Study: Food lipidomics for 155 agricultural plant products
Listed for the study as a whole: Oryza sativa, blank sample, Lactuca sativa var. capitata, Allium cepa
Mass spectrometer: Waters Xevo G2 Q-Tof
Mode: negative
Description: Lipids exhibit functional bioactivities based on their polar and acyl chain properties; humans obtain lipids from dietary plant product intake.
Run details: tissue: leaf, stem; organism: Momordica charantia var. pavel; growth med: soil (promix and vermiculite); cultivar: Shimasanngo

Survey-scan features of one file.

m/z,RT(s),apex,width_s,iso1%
320.718,33,2.7e2,1,-
148.055,33,2.1e2,2,-
842.470,33,5.5e2,1,-
210.952,33,4.6e2,7,-
187.864,33,2.2e2,5,-
856.440,33,2.0e2,2,-
874.459,34,2.2e2,2,-
121.041,34,2.2e2,4,-
107.025,34,2.8e2,3,-
831.429,34,2.6e2,6,-
162.839,34,2.1e2,4,-
299.867,34,2.7e2,4,-
967.481,35,2.4e2,3,-
144.922,35,2.0e2,5,-
109.038,35,5.1e2,3,-
100.931,35,3.7e2,2,-
206.973,35,4.0e2,4,-
144.883,35,3.5e2,3,-
189.858,35,2.2e2,1,-
136.057,36,2.7e2,1,-
257.822,36,5.5e2,4,-
297.878,36,4.5e2,2,-
123.058,36,2.3e2,3,-
793.444,36,2.4e2,3,-
719.407,36,2.3e2,2,-
886.497,37,2.0e2,3,-
137.014,37,2.9e2,1,-
843.474,37,2.0e2,3,-
320.718,37,3.2e2,2,-
162.843,37,3.2e2,2,-
197.808,37,4.7e2,2,-
857.458,38,3.4e2,2,-
322.715,38,3.8e2,5,-
160.845,38,3.5e2,2,-
107.026,38,2.4e2,2,-
303.939,38,2.1e2,2,-
143.863,39,2.5e2,2,-
681.418,39,5.6e2,3,-
793.439,39,4.1e2,2,47
158.978,39,3.5e2,3,-
